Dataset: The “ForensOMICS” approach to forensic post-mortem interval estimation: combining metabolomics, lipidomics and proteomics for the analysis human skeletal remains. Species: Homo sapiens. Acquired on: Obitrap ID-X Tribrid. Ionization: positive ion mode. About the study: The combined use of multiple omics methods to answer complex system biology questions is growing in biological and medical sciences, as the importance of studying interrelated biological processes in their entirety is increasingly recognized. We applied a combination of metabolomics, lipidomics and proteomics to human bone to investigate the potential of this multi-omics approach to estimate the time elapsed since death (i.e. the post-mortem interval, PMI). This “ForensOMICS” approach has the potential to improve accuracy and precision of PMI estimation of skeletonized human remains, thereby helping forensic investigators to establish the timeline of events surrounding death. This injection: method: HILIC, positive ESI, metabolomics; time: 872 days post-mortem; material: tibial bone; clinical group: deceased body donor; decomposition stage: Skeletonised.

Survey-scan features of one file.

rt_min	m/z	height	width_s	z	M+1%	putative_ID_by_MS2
0.27	126.0545	7.2e5	15	-	-	C6H8NO2+
0.28	130.1586	8.5e5	2	-	-
0.33	130.1586	1.5e6	14	-	-
0.67	126.0545	8.3e5	67	-	-	C6H8NO2+
0.95	130.1586	1.3e6	5	1	12
1.06	130.1586	1.5e6	11	-	-
1.43	130.1586	1.0e6	4	-	-
1.61	708.5097	1.0e7	5	1	48
1.62	721.5049	1.2e7	5	1	51
1.62	610.1826	1.0e6	5	1	50
1.62	685.4336	8.7e5	5	1	55
1.62	684.2011	7.0e5	5	1	65
1.65	680.4784	1.8e7	5	1	47
1.65	663.4522	1.4e7	6	1	47
1.65	536.1641	1.1e6	5	1	49
1.67	654.5499	7.7e5	6	1	40
1.68	617.4737	1.6e6	4	1	40
1.68	698.5760	7.9e5	6	1	39
1.68	742.6024	6.4e5	6	1	41
1.70	612.5177	3.5e6	5	1	43	C36H70NO6+
1.71	338.3409	4.9e7	5	1	24	C22H44NO+
1.71	675.6744	1.5e7	2	1	49	C44H87N2O2+
1.71	319.2238	7.0e6	2	1	20
1.71	480.4250	2.9e6	5	1	26
1.71	577.4809	2.9e6	6	1	38
1.71	508.4560	2.7e6	5	1	30
1.71	299.2573	2.6e6	2	1	16
1.71	436.3989	2.1e6	5	1	25
1.71	610.5022	2.0e6	7	1	38	C36H68NO6+
1.71	538.4665	1.8e6	5	1	29
1.71	464.4300	1.8e6	4	1	33
1.71	582.4925	1.8e6	5	1	33
1.71	651.4716	1.6e6	5	-	-
1.71	321.2401	1.6e6	2	-	-	C20H33O3+
1.71	494.4407	1.5e6	5	1	33
1.71	530.3463	1.4e6	3	-	-
1.71	375.3466	1.4e6	4	1	18
1.71	592.4921	1.3e6	6	1	23
1.71	626.5193	1.2e6	5	1	42
1.71	419.3726	1.2e6	4	1	22
1.71	634.5753	1.1e6	2	-	-
1.71	670.5450	1.1e6	5	1	40
1.71	323.2572	1.1e6	3	-	-
1.71	466.4093	1.1e6	6	-	-
1.71	398.3624	9.8e5	5	-	-
1.71	420.4043	9.3e5	3	1	33
1.71	228.1952	9.3e5	5	-	-
1.71	211.1088	9.2e5	3	-	-
1.71	392.3732	9.1e5	3	-	-
1.71	549.4500	8.9e5	6	1	47
1.71	450.4147	8.7e5	5	-	-
1.71	613.4427	8.6e5	5	-	-
1.71	361.3306	8.5e5	4	-	-
1.71	226.1795	7.5e5	5	-	-
1.71	310.3096	7.3e5	5	-	-
1.71	669.4815	6.6e5	6	1	37
1.71	441.3548	6.2e5	5	-	-
1.71	714.5709	5.8e5	6	1	47
1.71	366.3728	5.5e5	4	-	-
1.71	405.3569	5.4e5	4	-	-
1.72	485.2888	1.1e7	5	1	32	C29H41O6+
1.72	502.3154	9.2e6	5	1	33	C29H44NO6+
1.72	267.1712	3.6e6	3	1	14
1.72	354.3360	8.7e5	5	-	-
1.72	510.4352	8.6e5	5	1	24
1.72	422.3836	8.2e5	5	1	34
1.72	614.4457	7.0e5	6	2	53
1.72	636.4583	5.4e5	2	-	-
1.74	173.4591	1.1e6	4	-	-
1.74	126.0545	7.7e5	51	-	-	C6H8NO2+
1.76	295.2259	5.2e7	6	1	19	C18H31O3+
1.76	277.2154	3.6e7	5	1	18	C18H29O2+
1.76	279.2310	1.6e7	14	1	21	C18H31O2+
1.76	317.2079	1.2e7	5	1	20
1.76	684.5601	9.3e6	4	1	46
1.76	640.5341	8.4e6	4	1	36
1.76	596.5080	6.7e6	5	1	39
1.76	612.5030	5.8e6	4	1	31
1.76	568.4768	5.5e6	3	1	35
1.76	293.2102	4.5e6	20	-	-	C18H29O3+
1.76	438.3781	4.4e6	4	1	27
1.76	524.4508	4.3e6	5	1	32
1.76	729.5896	4.1e6	5	1	22
1.76	552.4821	3.9e6	5	1	36
1.76	382.3313	3.9e6	4	1	27
1.76	543.3417	3.6e6	2	1	35
1.76	575.4653	3.1e6	7	1	34	C36H63O5+
1.76	394.3521	2.4e6	3	1	15
1.76	624.4815	2.2e6	7	1	34	C36H66NO7+
1.76	336.3252	2.1e6	2	1	18
1.76	573.4499	1.9e6	7	1	29
1.76	377.3258	1.8e6	3	-	-
1.76	589.4444	1.7e6	10	1	50
1.76	443.3340	1.5e6	3	-	-
1.76	333.2029	1.5e6	4	1	21
1.76	396.3102	1.4e6	3	-	-
1.76	628.5122	1.4e6	8	1	38
1.76	368.3155	1.3e6	6	1	25
1.76	644.5069	1.2e6	9	-	-
1.76	342.2995	1.2e6	5	-	-	C20H40NO3+
1.76	314.2681	1.2e6	5	-	-
1.76	328.3201	1.2e6	3	-	-
1.76	593.4750	1.2e6	7	1	42
1.76	608.4868	1.2e6	6	-	-
1.76	507.2704	1.1e6	2	1	30
1.76	631.4528	1.1e6	4	1	42
1.76	607.4550	1.1e6	12	-	-
1.76	333.2991	1.1e6	5	-	-
1.76	179.1425	1.0e6	5	-	-
1.76	259.2048	1.0e6	7	-	-	C18H27O+
1.76	485.3806	1.0e6	3	-	-
1.76	352.3204	1.0e6	4	-	-	C22H42NO2+
1.76	399.3077	1.0e6	4	-	-
1.76	452.3939	9.9e5	6	1	24
1.76	353.2793	9.8e5	3	-	-
1.76	605.4390	9.8e5	8	1	48
1.76	340.2840	9.7e5	6	-	-
1.76	350.3258	9.7e5	4	-	-
1.76	408.3679	9.5e5	5	-	-
1.76	540.4456	9.5e5	5	1	28
1.76	557.4550	9.3e5	7	-	-
1.76	376.2842	9.1e5	3	-	-
1.76	349.1980	9.0e5	4	-	-
1.76	380.3369	8.9e5	3	-	-
1.76	627.5003	8.8e5	8	-	-
1.76	689.5158	8.8e5	5	-	-
1.76	633.4678	8.5e5	7	1	34
1.76	529.4060	8.4e5	3	-	-
1.76	595.4911	8.4e5	7	-	-
1.76	652.4750	8.3e5	5	-	-
1.76	331.2660	8.1e5	7	-	-
1.76	428.3363	8.0e5	6	-	-
1.76	629.4376	7.6e5	5	1	34
1.76	471.3663	7.4e5	4	-	-
1.76	606.4710	7.2e5	5	-	-
1.76	656.4716	7.1e5	8	-	-
1.76	394.2946	7.0e5	8	-	-
1.76	641.4798	6.9e5	9	-	-
1.76	468.3677	6.8e5	3	-	-
1.76	363.3097	6.8e5	4	-	-
1.76	457.3504	6.7e5	4	-	-
1.76	410.3259	6.7e5	3	-	-
1.76	356.3153	6.5e5	4	-	-
1.76	555.4390	6.5e5	7	-	-
1.76	513.4147	6.4e5	10	-	-
1.76	645.4897	6.4e5	4	-	-
1.76	600.4274	6.3e5	4	-	-
1.76	547.4342	6.2e5	7	-	-
1.76	557.4374	6.2e5	4	-	-
1.76	412.3415	6.2e5	4	-	-
1.76	337.2000	6.0e5	5	-	-
1.76	305.2467	6.0e5	3	-	-
1.76	429.3183	5.9e5	6	-	-
1.76	514.3722	5.9e5	6	-	-
1.76	370.2949	5.9e5	4	-	-
1.76	680.9866	5.7e5	5	-	-
1.76	319.2833	5.7e5	3	-	-
1.76	241.1944	5.7e5	3	-	-
1.76	362.2682	5.6e5	5	-	-
1.76	590.4763	5.6e5	6	-	-
1.76	658.9737	5.4e5	3	-	-
1.76	402.2994	5.3e5	3	-	-
1.77	656.5290	5.4e6	6	1	39
1.77	482.4041	3.9e6	5	-	-
1.77	306.2055	1.8e6	4	1	24
1.77	424.3627	1.6e6	4	1	23
1.77	354.2996	1.5e6	7	-	-
1.77	496.4198	1.0e6	4	1	40
1.77	658.4851	7.3e5	8	-	-
1.77	439.3411	6.9e5	6	-	-
1.77	561.4857	6.2e5	4	-	-
1.77	486.3786	5.6e5	6	-	-
1.77	604.4553	5.3e5	9	-	-
1.77	350.2662	5.3e5	4	-	-
1.78	328.2836	3.3e6	6	1	21	C19H38NO3+
1.78	283.2622	2.6e6	6	1	24
1.78	310.2731	1.9e6	4	-	-
1.78	338.2379	5.7e5	7	-	-
1.78	601.4644	5.5e5	5	-	-
1.78	171.1010	5.4e5	9	-	-
1.78	611.4847	5.4e5	7	-	-
1.79	308.2210	1.2e7	6	1	19
1.79	728.5862	9.3e6	5	-	-
1.79	626.4968	2.3e6	10	-	-
1.79	468.3884	1.9e6	4	1	27
1.79	559.4702	1.3e6	4	1	35
1.79	265.2517	8.0e5	6	-	-
1.79	733.5422	8.0e5	5	-	-
1.79	500.3574	6.5e5	7	-	-
1.80	816.6383	1.1e7	7	1	46
1.80	772.6123	1.0e7	6	1	42
1.80	700.5551	5.7e6	7	1	39
1.80	526.4300	3.1e6	6	1	35
1.80	591.4601	2.1e6	8	1	44
1.80	310.2367	1.9e6	7	-	-
1.80	394.3309	1.3e6	5	-	-
1.80	640.4765	1.3e6	9	-	-
1.80	483.4076	1.2e6	6	-	-
1.80	609.4701	1.1e6	8	-	-
1.80	821.5930	9.5e5	3	1	41
